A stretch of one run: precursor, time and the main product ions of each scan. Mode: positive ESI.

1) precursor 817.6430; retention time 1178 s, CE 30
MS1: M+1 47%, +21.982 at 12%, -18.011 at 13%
#peak_mz	norm. int.
86.0962	7
92.0111	5
102.1276	3
184.0728	100
215.0250	2
483.4640	2

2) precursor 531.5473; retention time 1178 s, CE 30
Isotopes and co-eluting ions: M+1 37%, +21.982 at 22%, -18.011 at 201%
#peak_mz	norm. int.
82.0650	2
259.3123	11
271.3113	100
289.3220	15

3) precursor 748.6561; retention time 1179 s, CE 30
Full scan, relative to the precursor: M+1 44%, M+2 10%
#peak_mz	norm. int.
86.0961	7
124.9994	2
184.0730	100

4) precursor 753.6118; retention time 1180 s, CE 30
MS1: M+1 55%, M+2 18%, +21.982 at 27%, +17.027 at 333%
#peak_mz	norm. int.
86.0963	7
92.0108	5
124.9995	3
184.0728	100

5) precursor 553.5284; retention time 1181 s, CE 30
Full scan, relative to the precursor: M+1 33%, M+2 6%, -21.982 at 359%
#peak_mz	norm. int.
92.0073	11
92.0132	7
118.9476	4
167.1042	5
171.0922	4
299.8097	5
553.5271	100

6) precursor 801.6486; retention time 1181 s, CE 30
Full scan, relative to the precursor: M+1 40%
#peak_mz	norm. int.
57.0698	3
86.0959	9
92.0078	21
124.9991	5
172.9810	4
184.0728	100
254.2784	4
257.0920	3
486.0455	4
585.4599	4

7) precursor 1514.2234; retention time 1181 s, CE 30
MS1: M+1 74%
#peak_mz	norm. int.
124.9996	3
184.0728	100
267.1326	3
384.2770	4
1199.0682	3
1314.3939	4
1373.5306	4
1373.8761	4
1396.0042	4
1452.2170	4

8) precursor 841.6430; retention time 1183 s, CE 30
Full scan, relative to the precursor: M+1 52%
#peak_mz	norm. int.
86.0961	11
92.0086	3
125.0002	2
184.0729	100
383.6648	2

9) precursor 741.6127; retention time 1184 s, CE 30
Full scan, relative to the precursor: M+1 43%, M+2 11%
#peak_mz	norm. int.
86.0962	7
124.9995	3
184.0729	100

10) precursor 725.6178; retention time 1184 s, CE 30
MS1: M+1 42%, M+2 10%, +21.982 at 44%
#peak_mz	norm. int.
86.0961	7
124.9995	3
184.0728	100
420.0478	2
695.0754	2

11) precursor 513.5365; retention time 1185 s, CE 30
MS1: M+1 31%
#peak_mz	norm. int.
259.3122	12
271.3113	100
289.3218	14

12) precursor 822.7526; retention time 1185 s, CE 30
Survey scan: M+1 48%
#peak_mz	norm. int.
67.9895	6
86.0962	9
89.1060	7
92.0090	29
184.0728	100

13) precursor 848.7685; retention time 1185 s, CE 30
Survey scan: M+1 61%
#peak_mz	norm. int.
83.0849	68
121.8733	52
131.0387	54
146.1305	57
184.0721	100
355.0682	77
356.8549	68
472.8551	58

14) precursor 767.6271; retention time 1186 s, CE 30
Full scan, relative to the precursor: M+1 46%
#peak_mz	norm. int.
86.0962	9
124.9995	4
184.0730	100

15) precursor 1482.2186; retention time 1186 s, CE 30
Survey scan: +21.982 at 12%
#peak_mz	norm. int.
124.9995	4
184.0730	100
741.6146	6

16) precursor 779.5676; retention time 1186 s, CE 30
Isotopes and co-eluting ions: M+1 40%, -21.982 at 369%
#peak_mz	norm. int.
86.0962	74
92.0096	49
96.9746	17
120.9653	34
126.0371	15
162.9553	80
164.0083	27
184.0727	100
344.7005	19
476.8492	23

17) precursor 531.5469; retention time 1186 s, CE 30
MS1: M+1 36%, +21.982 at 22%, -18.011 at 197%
#peak_mz	norm. int.
57.0698	3
103.0053	3
245.8050	3
259.3111	10
271.3115	100
289.3209	18
289.9764	3
396.1187	3

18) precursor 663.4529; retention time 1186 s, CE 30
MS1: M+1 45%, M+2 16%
#peak_mz	norm. int.
57.0700	10
71.9634	6
92.0116	12
296.9317	6
348.9522	6
383.1414	26
439.2039	65
495.2643	100
551.3280	37
607.3864	11

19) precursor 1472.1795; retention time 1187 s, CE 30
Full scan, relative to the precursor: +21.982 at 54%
#peak_mz	norm. int.
124.9996	6
184.0728	100
185.0773	7
297.2326	2
741.6078	2
742.6018	2

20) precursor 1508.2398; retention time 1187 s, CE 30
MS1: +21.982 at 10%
#peak_mz	norm. int.
124.9994	4
184.0730	100
741.6144	4
767.6251	2

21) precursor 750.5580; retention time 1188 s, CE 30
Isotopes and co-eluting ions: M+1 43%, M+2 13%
#peak_mz	norm. int.
88.1118	100
184.0730	3

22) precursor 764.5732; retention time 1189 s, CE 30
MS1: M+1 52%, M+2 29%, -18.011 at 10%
#peak_mz	norm. int.
60.0807	4
102.1275	100
146.9815	6

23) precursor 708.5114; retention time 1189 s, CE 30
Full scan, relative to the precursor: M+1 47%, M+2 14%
#peak_mz	norm. int.
55.0296	4
57.0698	4
92.0077	4
383.1407	11
439.2019	39
495.2657	100
495.3399	3
551.3285	55
607.3884	33
663.4528	9

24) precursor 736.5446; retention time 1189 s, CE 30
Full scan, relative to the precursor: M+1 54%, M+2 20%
#peak_mz	norm. int.
74.0963	100
184.0730	5
495.2650	5
551.3267	3
607.3882	2

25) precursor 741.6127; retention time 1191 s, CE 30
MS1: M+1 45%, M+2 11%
#peak_mz	norm. int.
86.0962	7
124.9995	3
184.0730	100

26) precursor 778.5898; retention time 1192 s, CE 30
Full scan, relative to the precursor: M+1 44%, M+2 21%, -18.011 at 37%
#peak_mz	norm. int.
74.0962	5
116.1431	100
184.0731	2

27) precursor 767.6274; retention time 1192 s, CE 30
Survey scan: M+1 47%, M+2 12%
#peak_mz	norm. int.
86.0962	7
124.9992	3
184.0730	100

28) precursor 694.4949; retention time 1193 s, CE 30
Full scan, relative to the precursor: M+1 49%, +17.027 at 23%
#peak_mz	norm. int.
55.0294	4
57.0699	4
92.0108	10
383.1403	6
416.3060	4
439.2020	41
495.2661	100
551.3279	49
607.3904	30
663.4485	11

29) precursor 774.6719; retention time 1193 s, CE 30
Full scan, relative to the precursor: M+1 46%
#peak_mz	norm. int.
86.0962	7
93.0695	2
124.9997	3
184.0731	100
185.0776	3
385.2747	6
390.2764	3

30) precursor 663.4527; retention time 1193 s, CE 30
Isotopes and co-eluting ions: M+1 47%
#peak_mz	norm. int.
55.0298	4
57.0700	9
92.0107	2
327.0777	6
383.1399	23
439.2014	54
495.2649	100
551.3274	39
607.3884	9

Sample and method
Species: Mus musculus
Acquired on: Thermo Q Exactive Orbitrap
Sample: treatment: iso-FA 16:0[D7] tracer; strain: 3T3-L1; dose: 100 uM; genotype: Bckdha knockout; cobalamin: 500 nM; material: differentiated adipocytes (cultured cells); time: 96 h
Dataset: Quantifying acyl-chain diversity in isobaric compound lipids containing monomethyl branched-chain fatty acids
